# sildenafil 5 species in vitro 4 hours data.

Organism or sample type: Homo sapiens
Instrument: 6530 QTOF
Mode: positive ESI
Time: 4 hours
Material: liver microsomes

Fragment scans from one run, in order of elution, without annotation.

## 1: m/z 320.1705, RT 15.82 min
100.047 100
135.924 24
136.926 18
202.907 16
101.056 15
151.900 12
198.914 10
109.067 8
169.001 6
244.879 5
152.942 4
287.866 3
209.967 3
312.831 2
144.095 2
159.893 2
100.128 2

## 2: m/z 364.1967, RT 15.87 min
174.133 100
276.827 63
211.856 58
213.876 53
214.876 46
136.059 44
226.913 43
149.055 38
222.865 34
215.855 33
215.895 16
322.750 16
138.048 15
168.958 14
206.138 13
195.789 12
330.113 12
136.175 12
308.171 11
289.081 11

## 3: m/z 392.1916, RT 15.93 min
136.065 100
108.047 79
149.058 54
118.920 51
228.108 23
112.058 17
220.923 16
192.842 13
101.059 13
118.949 11
183.047 10
136.141 10
315.159 9
315.129 9
261.109 8
335.734 7
100.048 7
242.197 5
234.114 5

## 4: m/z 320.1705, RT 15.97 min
100.050 100
173.961 55
202.902 47
197.857 46
140.962 46
204.833 41
184.891 31
260.863 30
201.152 19
220.913 12
114.949 11
143.019 11
120.973 10
229.989 8
141.912 6
228.005 5
114.979 5
174.161 5
160.186 5
275.189 4

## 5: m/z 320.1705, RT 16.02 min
202.902 100
100.047 79
155.089 50
160.953 50
126.064 49
226.923 45
169.086 42
244.884 39
292.054 37
200.913 23
101.049 23
128.918 23
178.850 21
100.101 21
220.917 19
117.067 19
286.788 18
156.882 17
106.943 7
125.062 7
196.915 6
155.178 6
268.149 6
177.230 5
266.005 5
128.965 5

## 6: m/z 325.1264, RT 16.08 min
255.231 100
202.906 16
187.905 14
119.084 13
194.867 12
220.919 12
129.956 12
179.066 12
255.317 8
250.083 7
112.988 5
176.914 4
105.927 4
212.102 3
201.025 3
165.015 3
236.000 2

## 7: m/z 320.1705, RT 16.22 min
100.046 100
171.070 61
152.902 35
112.968 32
158.036 31
111.889 27
142.940 24
140.960 24
220.912 24
120.959 18
178.099 17
202.907 16
158.930 15
122.097 15
140.992 10
209.181 10
184.914 9
152.952 8
111.925 6
139.184 6
149.958 5
101.007 5
141.030 4
178.153 4
141.142 4
122.990 4

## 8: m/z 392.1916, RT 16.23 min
108.045 100
171.062 92
164.976 70
131.081 65
100.049 60
105.064 48
258.898 48
262.888 45
193.834 39
232.883 28
309.225 27
215.882 26
173.126 19
143.849 18
240.850 16
153.054 16
235.240 16
217.156 12
146.846 12
180.867 12
301.216 12
358.881 10
193.949 10
264.278 10
262.942 9
137.165 9
359.890 9
146.181 8

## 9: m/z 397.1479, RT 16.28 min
107.087 100
136.066 86
214.858 73
232.860 57
122.054 54
220.879 51
150.053 35
216.854 34
179.095 32
187.999 27
261.995 27
235.108 23
136.116 22
136.148 22
101.128 19
271.080 17
154.090 17
243.233 16
143.993 15
264.133 15
221.977 15
139.018 13
275.150 12
184.043 12

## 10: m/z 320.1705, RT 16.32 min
100.045 100
202.907 41
131.066 37
153.905 27
144.916 23
138.962 22
125.059 18
142.887 17
201.950 17
130.053 15
172.890 15
110.970 14
125.093 12
204.935 9
198.924 7
176.969 7
110.994 7
141.892 6
131.108 6
151.972 5
250.136 5
141.933 4
159.806 4
203.026 4
294.778 4
317.868 4
142.927 4
258.260 4

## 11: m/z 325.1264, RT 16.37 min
202.909 100
200.922 45
151.052 44
176.874 41
220.920 39
142.971 32
200.062 28
119.049 26
154.884 18
311.161 17
206.903 16
109.043 16
182.914 13
170.868 9
178.061 8
231.205 7
143.115 7
178.096 7
187.048 6
296.685 6
313.277 6
321.712 6

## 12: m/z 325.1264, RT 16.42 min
139.034 100
128.896 64
208.081 54
212.880 50
309.021 46
144.932 43
168.902 42
110.904 40
137.016 38
126.873 30
170.960 22
160.911 22
235.097 19
184.885 16
244.874 16
202.902 16
192.883 14
105.031 14
221.863 14
118.041 13
222.924 12
176.881 10
128.986 8
312.133 8
266.298 7
126.982 7
257.983 7
100.954 7

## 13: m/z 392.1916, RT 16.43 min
100.046 100
265.078 77
122.978 48
136.060 37
214.854 33
100.082 28
270.117 28
105.067 26
247.986 22
232.860 22
263.729 22
272.845 21
164.931 19
307.990 17
360.898 17
388.363 13
286.805 12
123.054 11
251.843 10
204.058 9
265.168 8
248.020 7
136.101 7
171.099 7
232.107 6
232.950 6
274.853 6
164.966 5

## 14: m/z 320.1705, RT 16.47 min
122.962 100
100.048 75
181.916 73
164.910 32
202.907 27
126.922 27
261.073 27
106.961 23
159.903 23
220.926 15
125.061 13
202.958 12
101.908 11
159.972 7
100.880 7
191.017 6
276.127 6
282.077 6
102.866 6
182.075 6
141.034 6
194.900 6
100.100 6
181.982 6
185.864 5

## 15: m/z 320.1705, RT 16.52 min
100.047 100
202.903 54
149.113 37
100.934 19
162.892 18
216.904 9
175.040 8
183.949 7
213.858 7
183.914 6
101.110 5
307.197 5
121.906 4
230.831 4
264.711 4
299.747 4
252.277 4
259.004 4
285.125 4
110.071 4
207.088 4

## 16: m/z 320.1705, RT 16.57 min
100.047 100
141.044 63
104.910 55
202.908 52
128.944 38
112.992 32
101.044 30
114.939 26
102.062 23
126.994 13
191.073 12
107.105 12
109.090 11
124.957 11
135.115 10
184.896 9
258.904 8
235.895 6
129.166 6
105.057 6
143.046 5
141.185 5
129.016 4
291.031 4
172.954 4
238.160 4
255.991 4
179.804 4

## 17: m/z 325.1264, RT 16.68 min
109.043 100
116.051 42
110.046 28
247.074 22
219.060 21
178.877 19
191.095 19
130.065 17
183.058 14
231.857 12
216.081 12
166.063 10
290.986 10
105.937 9
222.875 9
176.902 9
227.079 8
184.891 8
144.042 8
172.876 7
186.924 7
220.069 7
202.940 6
134.902 6
166.092 5
222.927 5
187.875 5
116.149 5

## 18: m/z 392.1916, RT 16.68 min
100.042 100
150.055 76
105.069 62
249.039 39
152.906 39
202.002 30
215.835 27
351.949 25
249.072 22
119.039 21
101.050 20
218.937 18
304.879 18
215.072 17
300.876 11
156.895 10
304.915 9
189.062 8
199.846 8
150.147 8
215.164 7
134.855 7
215.123 7
363.341 7
233.038 7
263.083 6
137.180 6
202.068 6

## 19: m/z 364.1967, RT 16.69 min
232.871 100
202.885 26
244.878 23
213.876 18
292.819 18
214.850 18
103.965 17
262.894 16
220.912 13
144.915 10
197.845 9
191.099 8
108.040 7
214.041 7
261.000 6
244.160 6
116.084 5
191.228 5

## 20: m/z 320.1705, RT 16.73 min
100.048 100
140.958 56
139.947 39
109.029 28
132.998 19
276.830 18
125.062 16
224.073 14
176.918 11
183.926 9
178.081 8
233.186 7
204.944 7
202.890 7
149.190 7
148.915 6
312.821 6
123.866 6
109.077 6
225.230 6
270.103 6
269.116 6
184.898 5
208.955 5

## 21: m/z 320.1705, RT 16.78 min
100.046 100
220.919 24
147.896 19
161.062 17
131.018 16
138.999 13
153.182 9
171.063 7
153.087 5
161.095 5
242.263 4
164.985 4
100.100 4
142.855 4
260.991 3
139.164 3
140.125 3
317.049 3
239.214 3
202.926 3
291.314 3

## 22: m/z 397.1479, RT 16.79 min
118.918 100
227.108 43
124.035 37
124.059 35
232.929 32
284.033 27
218.016 24
119.040 17
178.899 14
123.059 12
296.947 10
124.090 10
281.827 10
329.854 10
116.923 8
214.853 6
120.087 6
296.319 5
326.122 5
350.418 5
388.882 5
331.087 5
288.235 4
119.086 4
132.033 4
392.675 4
357.918 4
280.733 4

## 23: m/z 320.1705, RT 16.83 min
100.048 100
103.953 68
125.061 68
202.902 52
241.117 37
184.890 31
196.078 27
149.111 25
128.871 22
192.859 12
186.910 9
141.037 9
177.105 8
214.861 6
241.190 5
104.023 5
176.883 4
192.911 4
166.199 4
242.295 4

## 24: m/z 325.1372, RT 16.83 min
109.046 100
226.075 18
234.071 13
221.057 11
246.067 10
151.924 10
218.060 9
194.883 6
245.059 6
227.068 5
288.867 5
203.068 5
117.067 5
116.050 5
154.061 5
121.036 5
193.874 5
262.102 4
156.077 4
123.076 4
273.008 4
112.971 3
227.862 3
204.927 3
166.060 3
238.069 3
228.066 3
166.939 3

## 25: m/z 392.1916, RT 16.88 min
136.063 100
147.076 72
145.987 47
100.052 43
216.850 30
240.875 29
151.036 26
170.102 24
284.121 21
364.228 19
221.985 17
186.951 16
199.021 16
300.796 14
110.056 13
176.898 13
121.058 13
304.080 12
169.048 12
202.909 11
151.064 10
136.119 9
225.067 9
157.017 7
270.780 7
238.231 6
370.424 6
372.885 6

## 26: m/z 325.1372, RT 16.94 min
109.047 100
216.096 32
146.053 20
221.070 16
234.838 16
169.096 16
228.074 15
209.075 14
133.046 14
191.090 13
116.046 12
214.064 12
176.929 11
234.071 10
155.072 10
202.906 9
247.077 9
195.059 9
166.959 7
110.043 6
227.079 6
234.879 6
246.084 5
186.912 5
241.020 5
193.051 5
156.074 5
142.061 4

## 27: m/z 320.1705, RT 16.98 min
100.052 100
202.917 62
159.900 38
107.038 28
121.103 25
256.128 19
182.906 13
119.087 13
198.929 12
188.869 10
100.128 7
173.922 5
128.828 4
107.071 4
183.924 4
116.865 4
284.921 4
255.197 4
256.267 4
203.040 3
315.939 3
250.053 3
102.914 3

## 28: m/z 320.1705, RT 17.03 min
202.906 100
100.049 88
188.083 50
220.918 49
183.060 31
101.986 26
125.056 24
215.084 20
123.082 20
101.052 17
160.072 14
141.905 12
184.887 11
188.150 10
149.966 9
308.998 8
186.909 8
239.868 7
268.721 7
114.985 7
287.909 6
202.994 6
248.013 6
110.055 6
148.873 5

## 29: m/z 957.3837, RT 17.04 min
483.177 100
497.195 71
484.181 28
498.199 21
485.174 7
499.192 6
399.112 3

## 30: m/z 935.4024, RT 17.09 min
475.213 100
461.196 56
476.216 30
462.198 17
477.210 8
463.200 3
100.097 3

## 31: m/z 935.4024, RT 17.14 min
475.212 100
461.195 57
476.215 26
462.200 17
477.213 7
463.199 6
100.100 3

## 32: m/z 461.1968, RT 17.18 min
283.120 100
284.124 26
299.113 18
311.151 17
312.155 15
255.120 11
254.081 10
282.109 8
285.130 8
313.162 5
256.108 4
166.095 4
377.127 4
300.119 4
269.134 3
226.085 3
240.100 3
331.088 2
227.091 2
326.160 2
278.116 2

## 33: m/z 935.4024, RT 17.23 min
475.212 100
461.198 61
476.213 33
462.197 15
477.213 6
463.196 5
100.100 4
311.150 2

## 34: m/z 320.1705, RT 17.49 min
100.047 100
125.058 45
115.030 29
184.927 23
197.857 21
189.110 18
285.125 18
147.069 14
220.922 9
176.887 8
100.097 7
176.952 5
123.001 4
193.806 4
234.122 4
202.965 4
103.112 4
303.019 3
242.116 3
202.916 3
285.211 3
111.906 3
125.119 3

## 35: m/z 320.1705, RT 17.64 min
100.049 100
117.071 53
136.040 47
130.866 46
138.950 33
137.089 33
213.856 29
160.161 24
190.188 23
150.989 15
184.898 15
302.222 13
125.057 12
309.286 11
160.854 10
125.164 7
278.140 6
277.224 6
196.197 5
125.100 5
201.971 5
230.788 5

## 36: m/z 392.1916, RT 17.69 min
100.047 100
282.884 53
107.080 52
123.042 48
137.003 35
240.855 26
144.956 25
163.089 23
122.055 21
149.028 19
182.922 14
267.954 13
125.882 12
204.064 11
152.906 8
109.981 8
209.882 7
173.089 6
119.997 5
137.072 5
101.007 5
232.881 4
287.984 4
132.058 4
282.963 4
345.336 4

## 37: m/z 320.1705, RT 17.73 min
112.967 100
144.083 63
198.923 48
100.047 43
123.004 37
248.996 28
125.065 26
184.898 24
174.066 22
159.899 17
100.098 15
152.899 14
220.921 14
182.913 12
154.977 11
307.351 10
198.986 9
231.293 8
303.244 8
219.011 7
209.149 7
216.207 7
194.021 6
110.004 6
301.891 6
163.068 5

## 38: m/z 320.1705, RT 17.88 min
100.046 100
125.057 38
298.951 33
202.902 26
101.060 26
144.916 14
133.883 12
244.875 12
132.972 11
152.059 11
244.900 10
172.923 10
140.903 6
182.085 4
227.191 4
122.984 4
125.126 4
253.978 3
129.069 3
106.033 3
121.087 2
201.810 2

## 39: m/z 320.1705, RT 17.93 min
100.049 100
202.903 68
140.952 51
182.919 41
144.087 32
118.082 21
150.905 18
220.918 17
120.953 17
203.797 11
252.995 10
136.014 9
167.013 9
139.860 8
216.856 8
145.847 7
123.829 7
197.779 7
318.200 7
182.991 6
203.007 6
278.979 6

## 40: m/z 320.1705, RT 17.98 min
100.047 100
202.906 54
184.894 48
198.931 28
115.057 27
114.944 23
171.069 21
213.847 19
121.118 14
149.105 10
102.911 7
171.129 6
126.828 5
100.134 5
149.142 5
315.058 5
140.912 5
220.949 5
199.094 4
214.955 4
183.057 4
311.871 4
182.895 4
183.181 4
251.900 4

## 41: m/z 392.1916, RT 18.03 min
100.046 100
101.046 33
258.835 31
198.854 21
230.875 20
292.855 17
201.873 16
329.862 15
142.077 14
286.768 13
171.029 12
172.988 11
273.930 10
276.847 9
264.098 7
232.854 7
193.830 6
185.835 6
128.108 5
371.985 4
113.900 4
108.106 4
354.028 4
232.077 4
352.210 4
286.983 4
207.810 4
351.002 4

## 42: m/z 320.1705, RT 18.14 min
100.049 100
125.020 27
202.903 23
200.914 15
184.903 14
121.099 14
101.865 13
122.915 12
112.964 11
241.137 11
183.939 10
262.883 10
100.927 9
103.939 8
207.827 7
194.150 6
186.004 6
202.942 6
220.921 6
125.056 5
206.981 4
227.789 4
136.175 4
105.128 4
203.064 4
212.873 4
177.179 4

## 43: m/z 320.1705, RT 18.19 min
100.047 100
140.953 43
246.817 31
256.826 31
109.072 25
196.870 23
261.087 23
184.892 20
183.092 19
118.007 17
248.029 14
117.119 12
278.154 11
184.931 9
141.010 7
171.066 7
122.075 6
202.793 6
141.088 6
162.854 5
315.095 5
240.916 5
261.295 5
314.971 5
204.011 5
123.033 4
261.868 4

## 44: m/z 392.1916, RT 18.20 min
100.043 100
170.106 20
113.063 20
171.078 16
248.878 13
185.065 12
108.049 10
260.911 10
222.749 8
195.089 6
202.941 6
238.762 6
272.915 6
205.812 6
307.669 4
367.949 4
224.063 4
272.880 4
123.867 4
149.072 4
111.958 3
306.377 3
278.797 3
170.202 3
328.131 3
322.771 3

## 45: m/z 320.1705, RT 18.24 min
157.017 100
101.059 68
142.944 61
100.047 41
124.964 39
140.953 39
112.108 32
125.056 31
220.914 28
202.908 23
160.910 21
188.926 18
144.092 17
269.810 14
180.965 13
125.929 11
189.943 10
102.027 9
202.959 9
209.063 9
144.044 8
101.093 7
184.969 5
301.157 5
246.977 5
106.081 5
244.293 4
241.120 4

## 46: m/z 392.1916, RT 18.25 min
100.047 100
232.872 42
118.087 19
262.905 16
260.897 12
136.060 10
101.045 10
117.970 7
100.095 6
181.048 5
201.859 4
290.855 4
351.148 4
145.095 3
298.877 3
233.070 3
218.860 2
338.171 2
164.074 2
354.933 2
278.988 2
114.844 2
336.972 2
367.750 2
274.837 2

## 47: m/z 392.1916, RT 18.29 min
100.049 100
158.050 41
135.113 36
266.112 35
196.872 34
159.184 32
174.007 28
320.901 23
101.069 20
152.899 19
285.785 18
117.057 14
122.979 14
181.100 11
100.008 11
158.091 10
198.938 9
149.184 9
197.061 8
350.675 7
354.026 6
196.967 6
268.159 6
269.031 6
101.958 6
211.777 6
309.247 6

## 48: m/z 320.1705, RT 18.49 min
202.903 100
100.049 69
129.871 42
120.952 41
202.809 33
128.946 31
128.011 29
186.077 28
194.883 28
140.908 26
190.982 24
140.949 22
184.899 15
100.102 13
153.058 12
180.967 11
220.924 10
158.022 9
221.021 8
110.091 8
121.030 8
163.810 8
188.109 7
221.779 7
193.982 7
313.014 7
143.941 6
140.996 6

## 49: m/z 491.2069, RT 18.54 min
312.157 100
404.138 49
283.118 43
311.152 34
313.162 24
100.095 19
377.128 17
405.141 13
284.124 13
297.132 8
326.171 5
314.161 5
255.116 5
406.139 5
331.087 4
166.095 4
378.126 4
365.090 4
298.135 4
254.078 4
282.114 3
295.119 3
269.135 3
491.213 3
116.093 3
299.117 2
325.166 2
310.139 2

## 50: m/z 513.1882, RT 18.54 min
334.136 100
335.147 73
319.110 63
440.126 13
336.138 13
101.061 13
363.138 12
129.098 10
283.112 10
123.045 9
348.164 9
366.904 9
392.176 9
289.802 9
320.108 9
346.127 8
387.141 8
498.160 8
389.819 7
399.104 7
334.784 7
334.375 7
335.758 7
314.117 6
138.101 6
383.104 5
335.311 5
334.230 5

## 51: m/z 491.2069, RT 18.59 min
312.159 100
283.119 52
404.140 51
311.150 40
377.127 23
100.095 22
313.158 19
284.124 18
405.141 12
326.173 8
297.134 7
331.082 5
325.165 5
282.112 5
378.129 5
349.098 5
285.128 4
299.114 4
406.137 4
255.120 4
298.141 3
256.111 3
314.156 3
254.087 3
295.146 3
327.182 3
269.140 3
365.087 2
